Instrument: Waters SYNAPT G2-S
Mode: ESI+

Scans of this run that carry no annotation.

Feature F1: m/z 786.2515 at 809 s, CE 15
110.0725:2 115.0883:2 120.0810:3 129.0657:1 129.1030:3 167.0817:2 184.0734:3 585.6721:2 616.2908:2 651.5291:2 686.1882:3 687.1931:2 692.3586:2 724.7789:2 738.7875:2 739.1226:2 771.7387:2 786.2513:100

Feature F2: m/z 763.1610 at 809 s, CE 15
110.0723:100 129.1034:41 157.1367:42 168.1111:42 235.1258:42 430.2300:58 488.2499:42 610.6640:54 678.5876:65 680.2991:50 694.3646:62 712.3331:47 735.1174:44 740.3300:65 741.9573:52 751.3499:52 755.7292:49 763.1656:61

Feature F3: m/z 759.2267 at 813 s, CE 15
110.0704:9 129.1045:10 147.0661:19 184.0708:14 207.0316:26 221.0860:38 266.9988:15 281.0508:100 282.0526:32 326.9646:19 341.0119:14 341.0181:36 342.0142:12 355.0648:8 415.0324:9 429.0901:9 503.1066:12 755.9936:10

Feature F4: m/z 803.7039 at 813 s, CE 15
110.0717:100 115.0856:45 129.1003:63 235.1240:43 341.1714:45 644.3475:43 704.7670:49 721.1448:72 749.8880:47 758.6290:47 771.5307:77 776.0980:47 780.8174:55 783.5775:63 789.9501:46 790.0916:42 796.8882:43 801.1199:44

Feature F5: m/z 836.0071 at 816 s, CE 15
110.0711:76 129.1023:100 130.0503:42 201.0902:45 231.0199:57 771.8029:43 778.2824:58 787.3803:40 788.3917:43 801.8672:47 805.9260:44 807.3811:46 813.8757:47 819.5753:45 823.2473:50 828.7835:52 834.3577:48 834.3905:58

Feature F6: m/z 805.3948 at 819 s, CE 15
110.0715:100 120.0816:38 129.1026:83 130.0513:36 136.0761:49 249.0995:35 602.3142:35 646.3126:52 670.3214:56 673.2573:45 694.3452:36 696.3505:43 735.1354:81 757.9459:56 773.3557:72 777.6852:38 794.0961:47 800.2660:53

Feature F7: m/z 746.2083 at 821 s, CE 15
110.0721:4 127.0866:1 129.1020:3 136.0633:1 143.1178:1 240.1340:1 296.2961:1 571.9813:1 620.4945:1 698.4207:1 711.9545:1 723.4211:1 726.0742:1 726.4460:1 734.9231:1 739.2563:1 743.1385:1 746.2084:100

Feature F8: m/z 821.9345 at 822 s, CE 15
110.0714:100 120.0801:27 129.1022:66 235.1186:30 611.9667:25 688.3115:25 730.6447:28 738.4138:60 738.7543:51 742.2339:27 743.0854:30 760.8420:26 786.4009:24 790.9880:28 799.3875:32 808.6886:29 815.8405:31 821.9379:34

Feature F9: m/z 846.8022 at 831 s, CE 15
110.0721:81 129.1031:83 130.0487:69 167.0784:42 688.5709:69 717.3787:56 771.7499:100 780.6789:52 793.8616:46 796.1641:58 807.2783:44 810.2435:41 812.9395:41 819.6896:44 834.6998:41 835.0515:58 837.4263:41 841.4422:49

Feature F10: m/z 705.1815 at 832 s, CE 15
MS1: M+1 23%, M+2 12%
705.1817:100

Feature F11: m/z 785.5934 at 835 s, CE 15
110.0704:40 129.0667:37 129.1024:100 138.0697:18 184.0748:18 240.1321:20 426.2137:33 444.2320:26 670.6108:22 689.0037:18 725.8511:21 733.3403:19 740.6438:20 747.3445:31 755.9742:23 760.8159:27 770.3577:25 782.5826:20

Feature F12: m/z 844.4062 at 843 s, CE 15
110.0724:100 120.0814:45 129.1028:57 655.9902:56 695.6348:37 753.3434:48 769.2706:49 803.3531:38 806.3722:43 812.3909:36 814.9993:39 815.0885:39 815.9897:75 822.9844:37 830.5568:37 834.8242:38 840.8740:50 841.3480:46

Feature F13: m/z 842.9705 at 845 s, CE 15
106.9768:53 110.0718:92 116.9300:56 122.0637:50 123.0842:50 128.8270:50 129.1017:85 133.9510:67 282.9010:56 762.9957:55 805.0682:93 809.9702:57 810.1443:100 814.0430:76 816.2882:88 817.4135:61 828.3692:90 840.6409:62

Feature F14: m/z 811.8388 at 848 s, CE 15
102.0551:39 110.0720:100 120.0807:55 129.1035:79 136.0769:81 155.0850:48 168.1059:40 226.1180:52 325.1503:39 645.3181:38 654.3336:41 672.5614:79 704.8533:40 720.6010:37 720.6660:56 787.2731:55 795.9338:42 807.3958:52

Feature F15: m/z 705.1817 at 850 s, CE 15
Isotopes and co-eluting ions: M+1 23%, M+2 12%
110.0705:1 705.1819:100

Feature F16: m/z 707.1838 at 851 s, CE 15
110.0729:1 120.0816:1 129.1029:2 136.0748:1 237.1339:1 327.7112:1 421.2871:1 565.1354:1 596.7084:1 645.6146:2 652.3156:1 667.3616:1 675.9811:1 680.3199:1 684.5566:1 701.0060:1 704.0468:1 707.1845:100

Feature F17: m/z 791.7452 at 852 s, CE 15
110.0719:77 129.1018:100 129.1060:86 136.0768:63 240.1337:46 267.1091:39 590.3145:49 592.9826:36 724.3717:35 727.3619:47 763.2555:38 767.8848:35 768.1553:35 784.0782:39 784.8958:36 785.1591:37 785.9063:57 787.5493:38

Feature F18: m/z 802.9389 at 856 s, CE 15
110.0722:58 129.1022:100 136.0761:31 153.1021:22 184.0746:23 186.0856:28 599.8837:44 663.7588:24 739.7532:23 744.9869:26 758.9974:31 760.3600:24 764.3944:33 775.7261:51 775.7435:22 780.2936:25 795.4834:21 800.0002:24

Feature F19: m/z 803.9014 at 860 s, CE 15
110.0720:100 120.0818:75 129.1019:95 136.0766:42 140.0023:46 169.1355:38 195.1148:38 197.1275:45 274.0567:50 545.3427:35 637.1243:41 640.9731:37 711.3646:52 749.1570:36 774.5403:40 801.8928:40 803.8906:87 803.9103:88

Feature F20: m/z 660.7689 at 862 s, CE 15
100.0852:41 101.1374:26 118.9379:29 129.1022:100 129.1060:27 131.8626:37 152.9979:34 157.0250:24 189.8604:41 194.2501:30 236.8034:33 350.3086:34 419.8900:36 493.8235:30 638.5376:25 646.5515:27 654.3451:25 656.3406:29

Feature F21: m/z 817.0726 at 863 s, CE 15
110.0705:66 120.0810:70 129.1010:95 136.0760:100 142.0679:48 616.2932:44 628.8432:48 764.8010:71 790.8108:82 801.8217:88 805.0815:46 808.6492:42 812.1932:52 812.3799:50 812.6105:55 812.7853:49 813.9186:43 815.1841:50

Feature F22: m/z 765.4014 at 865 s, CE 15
110.0712:100 120.0829:79 129.1040:85 136.0751:76 155.0827:60 246.0931:46 618.3090:48 646.5240:60 681.5274:53 695.9380:45 697.9720:57 698.7760:44 722.4668:56 722.6973:73 735.5448:45 736.6218:44 755.3764:64 763.7953:45

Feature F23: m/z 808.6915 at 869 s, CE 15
110.0694:43 110.0725:51 129.1032:100 167.0856:46 720.7693:49 748.6131:38 751.2222:43 757.1639:41 770.4764:40 777.2015:42 777.5955:44 779.7625:38 783.4092:42 804.3640:36 804.4941:34 804.9778:59 806.0759:38 806.5964:55

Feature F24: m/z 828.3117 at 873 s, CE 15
110.0730:32 120.0814:47 129.1016:100 136.0759:61 155.0850:30 172.1096:26 226.0860:26 277.0586:27 656.2129:32 686.9876:28 717.9229:38 732.0759:28 763.3970:27 785.0264:45 788.2333:33 790.5615:31 807.0959:27 824.0113:26

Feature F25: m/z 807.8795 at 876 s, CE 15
110.0714:100 120.0815:66 129.1031:99 130.0511:51 136.0757:93 169.1346:47 703.0096:45 751.6067:53 757.5248:45 760.9142:53 763.0505:49 767.8276:52 768.3063:52 790.6439:45 791.6415:71 794.1196:64 799.6758:62 800.9883:62

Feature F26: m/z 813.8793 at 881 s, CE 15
110.0730:61 120.0813:71 129.1021:100 136.0755:77 159.0909:58 320.1303:32 656.3550:46 701.9435:38 764.9813:36 765.4072:44 781.2863:36 785.9130:32 792.1181:64 801.6588:43 806.4164:58 807.3917:38 810.7671:39 812.3738:39

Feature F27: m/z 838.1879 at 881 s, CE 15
110.0695:84 120.0813:77 129.1035:93 130.0489:68 136.0747:100 195.1149:40 666.7582:39 692.7679:38 771.9651:42 772.1055:43 787.2322:43 794.2205:39 800.3933:70 811.0259:40 825.3134:39 828.0759:57 831.1685:48 832.9021:42

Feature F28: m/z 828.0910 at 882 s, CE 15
110.0714:45 120.0817:74 129.1005:47 136.0768:100 159.0903:41 226.1172:42 599.2940:37 643.1619:39 685.8365:36 766.9806:42 770.8038:60 780.5734:40 791.4086:39 812.7720:47 813.9814:40 822.4020:61 823.4126:40 823.7313:47

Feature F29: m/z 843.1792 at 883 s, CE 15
109.9882:53 110.0722:68 120.0817:93 129.1025:100 136.0772:78 142.9241:57 147.8894:48 797.8126:80 816.0574:57 821.5688:48 825.5137:68 827.3969:50 828.0060:95 834.3029:53 835.9137:72 837.8423:94 841.4008:59 843.1739:64

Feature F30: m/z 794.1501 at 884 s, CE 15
110.0715:100 120.0817:88 129.1036:98 136.0734:79 136.0787:84 159.0915:48 240.1336:60 574.7645:49 602.3306:69 680.0333:61 709.9343:49 731.0074:54 731.7088:51 736.0604:49 743.6294:66 747.7457:71 753.4078:68 757.6636:68

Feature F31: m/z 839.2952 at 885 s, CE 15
110.0731:86 120.0806:100 129.0996:61 129.1031:72 136.0762:84 185.0907:48 658.4705:58 659.5668:47 676.4306:56 718.5704:62 782.8860:72 783.6271:62 808.0734:58 816.8583:47 818.7511:49 832.6521:53 833.1228:51 837.7931:59

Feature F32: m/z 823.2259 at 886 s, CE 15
110.0709:62 120.0794:98 129.1026:97 136.0751:100 159.0918:58 229.1172:42 706.3676:52 733.2291:59 737.3596:44 754.2678:60 768.8815:41 770.4216:44 791.4077:57 791.7452:59 797.9182:63 805.9573:50 811.1993:41 817.2585:42

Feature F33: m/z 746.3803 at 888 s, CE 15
110.0723:32 120.0810:55 129.1023:100 135.9440:27 136.0754:68 146.1481:26 167.0879:37 183.8623:29 199.7948:29 209.0898:25 226.1179:27 346.0615:28 461.7538:42 644.3477:30 686.3741:40 686.9774:26 722.8202:27 734.3695:38

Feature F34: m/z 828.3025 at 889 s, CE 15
120.0813:100 129.0993:41 129.1040:94 136.0772:92 145.0499:62 162.0746:69 205.0962:38 281.0500:49 644.3486:62 679.1276:44 711.1459:37 711.3737:45 773.3855:46 788.6477:49 825.5368:67 826.0463:52 826.3983:45 828.3066:86

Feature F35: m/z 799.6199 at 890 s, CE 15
104.9811:66 110.0718:66 129.1033:100 194.0403:51 704.1122:57 734.7741:58 737.9699:48 757.2238:69 765.7904:99 767.6382:54 769.5147:45 773.4053:46 783.0001:48 783.9281:57 787.7529:63 790.8977:62 794.1561:62 794.3952:74

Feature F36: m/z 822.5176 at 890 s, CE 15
104.0552:33 120.0806:79 129.1023:100 136.0766:56 159.0914:48 181.0596:34 709.5826:36 768.9653:50 775.1543:34 775.8542:48 782.5161:43 796.0976:47 808.8330:38 809.9370:36 811.5823:58 813.4843:58 816.5689:45 818.1970:43

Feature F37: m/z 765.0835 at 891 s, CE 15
110.0721:25 120.0822:30 129.1022:37 136.0739:11 171.1131:12 677.2302:12 708.7875:10 709.0002:13 716.4653:11 735.5638:17 737.3458:11 740.5555:13 743.4846:20 746.2361:18 758.4302:14 763.3040:12 763.5339:11 765.0762:100

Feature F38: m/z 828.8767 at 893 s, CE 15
101.0706:44 110.0722:50 120.0806:100 129.1012:69 129.1065:39 136.0762:76 226.1199:40 281.0541:76 355.0700:86 644.3380:40 644.3512:49 764.6473:61 764.6754:41 765.0735:44 782.1873:45 812.7947:40 820.1315:43 825.9590:57

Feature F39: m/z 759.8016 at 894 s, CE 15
120.0811:65 129.1023:100 136.0745:17 147.0643:49 207.0306:31 221.0865:47 226.1187:19 240.1322:18 281.0509:86 282.0514:39 283.0477:21 341.0168:50 342.0210:20 538.3044:23 644.3444:37 644.8525:27 707.8795:18 749.1406:22

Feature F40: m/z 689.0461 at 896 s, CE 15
108.0720:20 120.0812:99 125.1068:20 129.1022:100 131.8398:27 137.1162:22 137.9440:20 195.1620:22 240.1400:21 258.9747:20 294.7047:45 344.3284:22 362.6719:24 450.8068:26 474.0969:26 500.5818:22 603.5186:29 629.8644:24

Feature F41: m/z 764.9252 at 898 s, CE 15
120.0803:35 122.9461:35 129.1037:62 136.0755:100 199.1102:32 201.1244:39 643.5224:40 656.1983:41 667.8646:30 676.8726:31 694.1606:31 717.3629:49 737.0214:48 739.1384:32 741.3859:37 745.8958:50 747.3679:30 762.4019:34

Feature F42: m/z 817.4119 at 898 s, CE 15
120.0804:65 129.1022:100 169.1346:40 195.1119:40 197.1281:43 209.0926:48 705.1909:37 768.9182:50 777.8922:50 779.1120:40 780.9419:39 792.8885:53 793.1904:37 795.6590:39 800.0933:42 810.7195:46 815.4351:41 817.4028:45

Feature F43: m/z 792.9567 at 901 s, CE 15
110.0717:42 120.0822:69 129.1020:79 136.0771:100 217.1351:43 519.3035:44 656.2030:43 700.1688:60 711.8707:47 734.9047:49 752.4024:48 754.3555:47 754.4041:66 761.9768:88 768.5372:68 771.5034:45 785.4265:42 786.1980:45

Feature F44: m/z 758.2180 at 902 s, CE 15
129.1038:9 147.0642:16 147.0685:10 149.0454:9 207.0328:25 221.0845:22 281.0504:100 282.0503:33 283.0518:10 326.9703:10 341.0180:46 355.0692:18 415.0351:12 429.0836:9 429.0926:13 503.1065:15 504.1059:8 758.2222:17

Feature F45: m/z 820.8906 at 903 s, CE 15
110.0723:66 120.0815:75 129.1015:78 136.0744:90 155.0846:45 658.0949:50 665.0963:100 714.2128:79 760.6492:46 763.1632:69 766.5132:41 769.6516:69 771.7692:41 782.3820:84 790.6779:44 804.6876:54 807.0503:44 818.9590:43

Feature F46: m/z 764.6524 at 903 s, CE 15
101.0712:54 110.0728:80 120.0825:100 129.1022:64 136.0739:57 235.1111:27 241.1325:31 589.2964:37 692.5724:29 702.1711:28 721.0784:51 724.0613:38 732.2339:29 741.7383:29 742.8719:32 744.5818:32 745.4237:40 762.0909:31

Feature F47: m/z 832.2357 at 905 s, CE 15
147.0664:15 207.0309:14 221.0849:64 266.9966:34 268.9926:9 281.0511:85 282.0533:12 283.0486:14 326.9630:17 341.0131:21 341.0219:12 355.0699:100 356.0679:30 357.0663:13 429.0871:9 720.6298:8 827.4180:11 832.2360:12

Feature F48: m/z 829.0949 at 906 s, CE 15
120.0818:8 129.1036:25 207.0311:10 221.0847:24 266.9984:15 281.0519:35 326.9630:9 341.0174:15 355.0649:25 355.0734:39 400.9883:8 429.0864:14 585.8088:12 773.0836:10 796.4009:12 797.0363:8 823.7434:10 829.0980:100

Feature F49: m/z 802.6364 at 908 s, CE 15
120.0800:70 129.1020:100 159.0874:58 169.0992:67 184.0746:44 238.1190:48 252.0997:50 405.2263:46 489.2992:54 670.0452:64 688.1851:61 721.6097:46 733.3831:55 736.6407:55 777.1071:50 785.8095:63 787.4062:55 802.6334:60

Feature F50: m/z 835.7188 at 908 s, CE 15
110.0735:24 147.0665:46 209.0282:38 221.0841:60 223.0808:46 268.9984:22 281.0511:100 282.0531:53 283.0458:40 355.0642:36 355.0761:28 356.0693:69 357.0688:77 358.0677:43 359.0654:24 633.0599:26 759.5571:22 806.4224:24

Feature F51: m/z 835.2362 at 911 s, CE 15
221.0840:70 222.0848:24 267.0016:28 268.0014:26 268.9954:33 281.0496:100 282.0500:37 283.0485:73 341.0148:26 342.0157:24 343.0125:28 355.0637:29 355.0728:55 356.0685:89 357.0672:100 358.0682:39 417.0329:27 835.2380:34

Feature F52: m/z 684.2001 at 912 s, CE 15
147.0664:17 207.0327:30 221.0855:50 266.9985:21 281.0496:26 281.0554:8 324.9880:14 341.0173:100 342.0168:30 343.0154:22 355.0686:25 357.0685:8 400.9850:15 429.0867:42 430.0845:9 430.0940:8 431.0851:11 684.1976:10

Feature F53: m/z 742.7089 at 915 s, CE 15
129.1032:50 136.0736:50 344.9850:50 376.2837:70 641.7371:45 658.5434:49 672.5295:63 700.2720:76 708.0082:49 716.2408:59 720.7992:63 725.6926:55 726.3785:61 732.4159:46 737.4132:47 737.7091:49 737.8695:58 742.7141:100

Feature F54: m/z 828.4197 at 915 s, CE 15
147.0637:7 149.0451:9 207.0312:11 221.0842:47 266.9955:14 267.0020:19 281.0514:87 326.9647:16 341.0172:25 355.0692:100 400.9806:13 400.9896:6 429.0804:6 429.0881:14 746.2047:6 758.3859:7 797.4183:15 828.4279:12

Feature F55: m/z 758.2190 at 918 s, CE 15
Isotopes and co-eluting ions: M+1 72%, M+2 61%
147.0663:23 207.0325:18 221.0851:26 266.9984:13 281.0509:100 282.0508:24 283.0490:13 326.9649:18 341.0176:42 342.0168:12 343.0150:8 355.0686:15 415.0362:18 429.0872:13 430.0874:7 503.1061:8 504.1056:6 758.2155:6

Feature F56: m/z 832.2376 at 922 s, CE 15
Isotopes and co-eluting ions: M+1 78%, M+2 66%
147.0660:20 207.0323:16 221.0847:45 222.0850:10 266.9989:33 281.0507:71 282.0506:17 283.0466:9 326.9651:14 341.0177:28 342.0180:10 355.0692:100 356.0696:31 357.0664:16 400.9832:11 415.0351:12 429.0876:9 832.2377:16

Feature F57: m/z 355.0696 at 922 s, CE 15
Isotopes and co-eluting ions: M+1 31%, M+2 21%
123.0665:24 136.0760:10 178.9673:10 220.1326:12 222.9371:22 250.9685:100 251.9643:17 251.9707:28 252.9676:12 266.9976:97 267.9946:22 268.0031:22 268.9967:24 285.0064:10 298.8142:22 324.9909:10 326.9632:11 341.2836:10

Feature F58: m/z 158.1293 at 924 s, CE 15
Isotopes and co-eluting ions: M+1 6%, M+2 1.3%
138.4258:14 138.7014:100 138.7500:4

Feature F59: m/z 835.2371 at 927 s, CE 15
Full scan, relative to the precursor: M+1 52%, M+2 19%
147.0667:20 207.0335:18 221.0850:69 223.0836:29 266.9998:54 267.9986:20 268.9969:23 281.0513:97 282.0507:63 283.0487:62 284.0497:17 341.0149:29 343.0147:25 355.0690:88 356.0696:87 357.0688:100 358.0730:17 835.2305:19

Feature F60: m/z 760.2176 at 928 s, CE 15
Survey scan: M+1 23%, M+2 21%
147.0662:32 149.0467:13 207.0318:30 209.0315:13 221.0842:36 281.0493:100 281.0555:30 282.0511:57 283.0429:16 283.0498:44 341.0186:41 342.0186:27 343.0151:25 355.0697:19 415.0343:16 416.0368:19 431.0844:14 760.2125:17
